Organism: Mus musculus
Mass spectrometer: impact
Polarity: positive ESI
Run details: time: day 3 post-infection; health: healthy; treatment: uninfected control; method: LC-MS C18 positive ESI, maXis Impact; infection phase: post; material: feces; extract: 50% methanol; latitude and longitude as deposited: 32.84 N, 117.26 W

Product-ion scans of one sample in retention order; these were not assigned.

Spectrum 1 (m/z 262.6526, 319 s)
223.121 999
232.125 567
214.115 470
205.110 377
189.092 279
204.113 245
195.109 191
195.088 156
147.121 141
180.085 135
162.070 131
186.087 129
189.047 129
200.116 128
213.120 123
157.107 123
217.123 118
176.083 108
210.113 108
160.072 105
105.075 105
107.092 104
133.107 103
142.049 103
181.097 103
145.022 98
170.082 97
161.136 96
224.126 93
109.106 90
199.110 90
190.097 89
253.075 89
193.099 87
91.058 86
119.091 86

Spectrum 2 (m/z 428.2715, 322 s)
355.266 999
356.271 250
373.277 239
85.034 193
411.224 181
161.138 115
159.122 95
147.122 94
213.168 89
145.105 87
247.172 83
245.158 77
287.225 75
121.106 74
107.091 72
337.257 67
199.153 66
259.174 64
261.190 62
353.252 62
374.282 61
135.122 60
133.105 60
119.091 59
211.151 55
412.227 54
227.185 52
325.244 46
157.106 46
149.136 45
393.213 44
144.106 44
223.209 43
371.260 42
207.143 41
105.075 40

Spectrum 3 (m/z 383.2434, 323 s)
383.243 999
350.309 203
367.335 96
363.304 95
346.277 95
151.081 56
163.080 51
351.313 37
72.088 37
292.227 36
275.203 35
347.276 33
348.292 33
175.115 32
131.089 29
368.335 29
365.322 29
257.196 26
149.101 25
332.297 24
381.267 24
135.085 23
381.315 23
107.093 23
147.087 20
95.090 20
364.302 20
159.088 18
133.105 17
119.090 17
93.076 16
205.129 16
109.109 16
83.092 16
105.075 14
187.113 14

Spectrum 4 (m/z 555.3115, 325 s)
555.313 999
333.209 204
85.034 154
144.107 132
130.091 109
455.317 72
189.169 67
131.076 66
164.043 66
274.113 61
394.299 56
183.070 54
378.268 52
334.210 50
133.108 48
122.032 46
119.089 45
231.179 43
203.184 42
243.150 33
426.269 30
454.306 30
145.110 29
105.077 28
130.053 27
511.338 27
148.100 25
553.299 25
147.122 23
149.136 20
213.168 19
355.266 19
457.331 19
137.137 19
277.094 18
86.038 18

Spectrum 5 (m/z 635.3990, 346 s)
635.399 999
563.378 219
564.382 64
536.238 15
565.388 13

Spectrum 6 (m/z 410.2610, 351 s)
355.266 999
309.262 936
145.106 405
215.184 349
147.122 338
401.254 336
337.256 323
392.250 279
310.263 260
149.137 247
392.753 228
356.268 223
199.152 219
213.168 185
373.278 181
107.090 174
400.248 174
121.105 167
201.167 165
119.090 162
95.092 144
133.106 142
159.122 139
245.157 129
325.256 123
187.154 119
401.757 117
105.075 112
109.107 111
161.136 100
211.150 99
327.272 96
227.150 94
185.136 91
259.172 91
163.153 91

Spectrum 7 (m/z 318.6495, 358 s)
282.032 999
264.022 603
145.106 291
256.051 273
238.044 269
222.011 247
246.011 245
220.031 231
159.121 181
228.056 176
147.122 175
199.152 166
202.022 155
210.047 146
119.091 144
133.105 142
300.041 123
105.074 115
204.003 112
254.036 110
107.091 94
239.185 91
283.034 90
121.104 89
95.091 86
79.059 82
131.089 80
161.137 77
183.121 72
255.212 70
192.037 69
171.119 68
174.030 60
109.108 56
157.110 54
265.026 54

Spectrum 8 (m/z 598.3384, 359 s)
162.059 999
208.065 752
355.266 680
190.053 632
146.065 201
356.269 171
462.270 140
209.066 128
191.057 99
337.256 89
163.062 65
596.355 45
245.158 41
463.271 40
213.169 39
148.010 34
162.117 30

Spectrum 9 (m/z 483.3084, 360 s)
483.311 999
335.193 582
353.202 325
478.219 283
460.207 237
481.293 173
317.180 139
461.214 126
435.247 109
199.993 102
479.224 98
333.243 95
173.139 79
149.103 78
462.203 78
184.078 74
181.984 69
442.190 66
467.203 60
458.196 59
334.245 55
147.119 53
299.141 52
463.286 52
336.197 51
203.055 49
480.221 48
159.121 47
354.201 46
135.121 45
227.153 45
163.970 44

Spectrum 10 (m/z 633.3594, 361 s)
633.358 999
85.034 111
563.378 108
144.107 99
130.091 88
411.254 62
131.092 54
159.122 48
164.042 45
145.105 42
122.032 39
472.341 36
504.321 36
456.310 35
119.090 34
243.149 33
274.112 31
157.108 28
157.052 27
117.076 27
183.070 26
130.055 25
564.377 25
95.091 24
148.102 24
536.236 23
133.105 23
105.076 21
91.059 20
107.090 19
173.137 19
163.154 18
93.075 17
185.139 17
412.263 16
473.342 16

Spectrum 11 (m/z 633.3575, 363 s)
633.358 999
85.034 115
130.091 111
563.378 108
411.253 85
144.107 81
274.114 65
122.032 50
131.092 46
148.101 41
164.041 41
105.076 40
117.075 40
472.347 37
145.106 36
95.092 35
504.317 34
456.309 32
536.243 31
159.121 30
564.385 29
143.088 28
171.121 28
183.067 27
161.135 27
173.137 26
130.057 26
183.121 23
107.090 23
121.106 23
79.060 23
91.059 21
157.107 20
84.087 20
119.090 19
412.259 19

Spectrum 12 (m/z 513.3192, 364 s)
513.320 999
511.306 188
447.243 52
465.252 39
271.186 37
449.256 36
467.268 31
162.059 29
158.100 26
391.114 21
431.248 21
476.298 20
448.246 15
476.789 15
495.314 13
272.188 12
466.253 12
427.221 11
463.245 11
275.204 11
511.244 11
445.222 11
495.277 11
429.229 11
131.074 9
327.196 9
151.082 8
147.122 8
282.033 8
434.277 8
81.078 8
415.284 8
